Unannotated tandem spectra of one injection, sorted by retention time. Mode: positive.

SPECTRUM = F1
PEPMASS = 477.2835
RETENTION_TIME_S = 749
151.150(8); 171.016(7);
183.061(8); 193.085(7);
205.019(6); 249.230(7);
321.211(7); 325.183(7);
363.185(7); 477.284(100)

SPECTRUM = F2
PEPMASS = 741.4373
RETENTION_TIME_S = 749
181.049(10); 194.999(8);
229.001(9); 300.057(8);
369.176(11); 429.102(11);
433.304(11); 603.546(9);
605.542(9); 741.440(100)

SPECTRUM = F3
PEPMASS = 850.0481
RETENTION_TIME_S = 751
285.009(8); 299.060(14);
320.913(9); 355.073(21);
359.023(9); 371.107(16);
675.981(14); 808.006(100);
808.995(18); 850.040(25)

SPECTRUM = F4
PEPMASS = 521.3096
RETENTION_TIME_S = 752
137.060(4); 223.062(5);
267.122(6); 281.047(4);
299.065(8); 325.038(5);
349.206(4); 459.453(4);
507.416(5); 521.308(100)

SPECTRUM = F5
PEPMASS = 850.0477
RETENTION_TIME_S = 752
184.076(16); 223.069(17);
285.015(11); 355.066(16);
371.097(13); 675.977(18);
807.999(100); 809.002(25);
809.998(10); 850.038(18)

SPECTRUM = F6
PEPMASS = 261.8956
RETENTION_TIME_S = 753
156.102(62); 169.123(74);
176.006(100); 180.992(64);
192.882(90); 203.078(76);
222.862(82); 232.877(60);
240.033(64); 251.909(76)

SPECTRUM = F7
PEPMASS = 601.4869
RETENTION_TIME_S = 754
123.041(9); 164.987(27);
178.998(21); 195.996(14);
197.013(35); 198.996(26);
210.985(16); 211.992(9);
229.001(21); 601.488(100)

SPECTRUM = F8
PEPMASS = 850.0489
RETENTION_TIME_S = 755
184.075(9); 227.927(7);
237.967(6); 285.010(7);
299.064(6); 609.372(9);
675.987(6); 807.999(100);
809.007(24); 850.043(16)

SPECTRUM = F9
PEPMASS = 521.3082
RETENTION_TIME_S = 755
93.071(4); 125.033(5);
184.081(6); 223.070(7);
223.098(8); 243.087(5);
347.261(5); 356.170(5);
487.476(5); 521.310(100)

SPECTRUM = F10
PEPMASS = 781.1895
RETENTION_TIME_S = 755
149.046(10); 167.058(14);
184.073(100); 429.943(19);
430.922(10); 601.525(17);
693.987(31); 695.001(10);
736.031(10); 781.186(53)

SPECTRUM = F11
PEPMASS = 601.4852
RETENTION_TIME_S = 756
164.986(69); 180.998(39);
194.995(78); 197.015(73);
210.992(53); 213.008(48);
214.987(56); 229.001(100);
283.086(34); 599.533(43)

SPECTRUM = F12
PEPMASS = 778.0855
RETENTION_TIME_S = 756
184.074(53); 185.077(19);
267.010(16); 299.061(19);
307.978(17); 371.103(20);
541.972(19); 693.989(100);
736.043(32); 775.636(17)

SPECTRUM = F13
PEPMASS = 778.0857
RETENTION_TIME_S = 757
184.073(100); 225.043(59);
285.000(45); 299.061(39);
355.070(39); 357.065(38);
371.100(64); 693.997(87);
736.042(79); 778.091(47)

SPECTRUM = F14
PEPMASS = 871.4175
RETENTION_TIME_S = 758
153.055(13); 184.072(37);
223.069(17); 225.051(16);
253.102(11); 299.068(20);
355.067(22); 371.096(13);
852.718(12); 871.410(100)

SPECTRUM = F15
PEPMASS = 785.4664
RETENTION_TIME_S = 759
184.074(100); 185.076(7);
783.188(3); 785.468(16)

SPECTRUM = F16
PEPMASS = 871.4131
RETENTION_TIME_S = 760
268.029(9); 269.165(10);
281.049(9); 286.046(9);
300.069(9); 309.137(11);
356.068(11); 393.304(17);
869.699(12); 871.418(100)

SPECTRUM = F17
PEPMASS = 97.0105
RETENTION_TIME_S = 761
88.004(22); 88.509(14);
97.013(100)

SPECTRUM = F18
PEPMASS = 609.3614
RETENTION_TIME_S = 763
80.948(3); 81.070(3);
207.031(4); 284.032(4);
285.009(6); 479.148(4);
593.333(8); 595.338(3);
607.426(3); 609.361(100)

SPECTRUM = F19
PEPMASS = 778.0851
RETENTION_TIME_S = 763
184.072(34); 297.078(16);
297.934(17); 299.066(25);
371.099(11); 386.010(13);
637.553(12); 693.991(100);
736.031(19); 778.091(17)

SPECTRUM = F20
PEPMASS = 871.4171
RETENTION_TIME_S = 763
83.050(13); 125.002(13);
184.071(47); 213.009(14);
227.088(14); 247.023(13);
282.054(15); 314.010(14);
611.389(21); 871.424(100)

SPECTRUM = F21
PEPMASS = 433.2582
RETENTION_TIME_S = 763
123.131(10); 124.999(10);
159.037(10); 171.016(12);
179.001(12); 184.076(13);
196.979(10); 379.280(10);
388.766(14); 433.255(100)

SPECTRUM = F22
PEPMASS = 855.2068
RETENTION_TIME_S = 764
184.075(10); 225.041(10);
285.011(15); 299.061(18);
355.071(24); 356.069(12);
357.064(14); 373.102(14);
374.103(10); 855.206(100)

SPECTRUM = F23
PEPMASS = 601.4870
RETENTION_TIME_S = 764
164.988(14); 179.003(35);
194.997(22); 195.996(10);
210.988(20); 213.006(14);
214.986(14); 229.001(13);
247.014(8); 601.488(100)

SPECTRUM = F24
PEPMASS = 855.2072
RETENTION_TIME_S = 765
223.065(8); 297.081(8);
299.061(15); 300.061(7);
355.071(11); 357.067(10);
371.101(21); 372.102(10);
373.102(11); 855.206(100)

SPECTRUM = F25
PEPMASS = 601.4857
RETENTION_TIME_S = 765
164.987(34); 179.000(47);
180.983(31); 180.998(24);
194.998(31); 197.011(38);
210.993(33); 213.010(24);
214.985(20); 601.484(100)

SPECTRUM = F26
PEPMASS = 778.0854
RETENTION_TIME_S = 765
184.072(19); 226.045(12);
243.941(12); 267.008(15);
317.938(15); 355.074(18);
371.100(13); 693.994(100);
694.991(30); 736.047(42)

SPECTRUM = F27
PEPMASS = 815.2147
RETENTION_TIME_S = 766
149.045(15); 184.074(100);
239.095(25); 281.051(13);
285.010(12); 299.062(28);
355.071(56); 356.069(19);
357.068(11); 813.683(13)

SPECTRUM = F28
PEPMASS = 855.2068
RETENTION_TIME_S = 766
266.997(8); 285.014(8);
299.063(10); 355.074(13);
356.070(11); 371.106(12);
372.101(12); 373.102(8);
808.998(8); 855.204(100)

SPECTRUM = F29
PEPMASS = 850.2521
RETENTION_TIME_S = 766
225.043(33); 285.012(35);
299.062(43); 355.070(92);
357.073(26); 359.028(34);
371.100(100); 372.104(38);
445.117(29); 808.001(88)

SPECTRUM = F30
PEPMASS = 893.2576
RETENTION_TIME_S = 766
223.067(27); 267.001(28);
285.011(26); 299.062(60);
355.067(100); 356.075(23);
359.029(22); 371.103(32);
429.092(25); 445.117(21)

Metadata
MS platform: maXis 4G
Run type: blank
Study: Nobel twin study blood plasma
Keywords: blood, serum, twins, NAFLD, Cirrhosis
